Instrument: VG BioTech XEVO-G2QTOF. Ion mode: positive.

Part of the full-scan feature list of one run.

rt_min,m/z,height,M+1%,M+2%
0.13,141.956,7.1e1,-,-
0.24,141.955,5.6e1,-,-
0.31,97.966,1.0e2,-,-
0.31,141.956,4.4e1,-,-
0.51,97.967,1.0e2,-,-
0.96,142.122,1.6e3,-,-
1.36,68.996,6.6e1,-,-
1.39,87.007,4.1e1,-,-
1.92,86.098,6.2e1,-,-
2.15,145.026,5.2e1,-,-
2.16,163.039,5.1e2,-,-
2.16,145.033,4.1e1,-,-
2.27,120.080,4.3e2,-,-
2.29,103.053,1.3e2,-,-
2.80,146.059,4.9e2,-,-
2.80,118.065,2.1e2,-,-
2.81,188.069,7.1e2,11,-
2.95,163.043,1.4e2,-,-
2.96,448.119,4.0e1,-,-
3.06,117.033,4.1e2,-,-
3.08,163.039,1.3e4,12,1
3.08,145.028,1.5e3,-,-
3.08,135.044,7.8e2,-,-
3.08,355.100,5.6e2,-,-
3.08,107.048,1.2e2,-,-
3.08,356.111,9.4e1,-,-
3.10,117.031,3.4e2,-,-
3.10,356.094,6.6e1,-,-
3.13,136.046,7.3e1,-,-
3.13,162.029,4.1e1,-,-
3.20,117.035,9.6e1,-,-
3.23,164.046,9.8e1,-,-
3.40,163.039,2.0e3,-,-
3.40,135.044,1.3e2,-,-
3.45,145.026,2.6e2,-,-
3.52,91.054,1.8e2,-,-
3.72,916.263,4.8e2,-,-
3.80,147.043,8.0e2,-,-
3.80,91.054,1.5e2,-,-
3.91,303.050,8.2e2,16,-
4.07,85.029,6.6e1,-,-
4.07,303.049,4.2e3,-,-
4.09,153.021,1.6e2,-,-
4.10,153.014,8.6e1,-,-
4.61,707.246,4.2e1,-,-
4.69,632.218,9.0e2,42,-
4.84,834.270,8.5e2,-,-
5.03,481.185,1.5e2,-,-
5.04,509.183,5.7e2,30,-
5.07,527.188,6.3e2,-,-
5.16,492.170,2.8e2,-,-
5.28,493.186,4.1e2,-,-
5.29,591.152,1.1e3,-,-
5.29,493.175,3.2e2,-,-
5.29,475.165,1.3e2,-,-
5.29,465.190,1.1e2,-,-
5.32,475.180,1.9e2,-,-
5.34,511.198,4.6e2,20,5
5.42,467.170,4.6e1,-,-
5.48,625.158,5.0e2,-,-
5.49,509.181,2.1e2,-,-
5.53,528.184,8.1e1,-,-
5.53,429.158,7.9e1,-,-
5.53,499.208,5.9e1,-,-
5.55,625.139,2.1e2,-,-
5.55,607.146,1.2e2,-,-
5.59,499.192,1.2e2,-,-
5.72,511.203,1.1e2,-,-
5.72,527.195,2.6e2,-,-
5.72,510.187,1.3e2,-,-
5.85,159.082,6.1e1,-,-
5.87,483.200,1.7e3,-,-
5.92,465.184,1.2e2,-,-
6.03,463.177,4.2e1,-,-
6.04,491.162,1.5e2,-,-
6.36,546.229,4.3e1,-,-
6.62,145.064,9.2e1,-,-
6.62,449.191,7.7e1,-,-
6.62,413.175,5.6e1,-,-
6.62,493.181,4.5e2,32,12
6.63,493.191,3.6e2,-,-
6.63,494.201,9.5e1,-,-
6.64,187.078,9.9e1,-,-
6.64,431.179,7.6e1,-,-
6.65,159.074,3.5e1,-,-
10.89,284.272,7.1e1,-,-
11.41,646.266,9.5e1,-,-
11.42,645.249,7.1e2,-,-
12.41,149.930,2.0e2,-,-
12.41,149.937,1.1e2,-,-
12.44,147.930,1.6e2,-,-
12.54,108.904,7.4e1,-,-
13.08,97.967,6.0e1,-,-
13.47,96.960,3.7e1,-,-
13.55,141.958,1.8e2,-,-
13.55,141.963,6.7e1,-,-
13.70,141.960,9.5e1,-,-
13.75,141.956,9.2e1,-,-
13.80,97.968,1.8e2,-,-
13.83,141.961,1.3e2,-,-
14.02,141.957,1.3e2,-,-
14.03,97.969,1.3e2,-,-
14.11,141.962,1.1e2,-,-
14.15,97.969,1.1e2,-,-
14.33,141.960,7.4e1,-,-
14.44,141.959,9.8e1,-,-
14.55,97.969,1.1e2,-,-
14.67,97.965,1.4e2,-,-
14.69,97.970,1.3e2,-,-
14.88,97.966,1.0e2,-,-
14.89,141.955,6.4e1,-,-
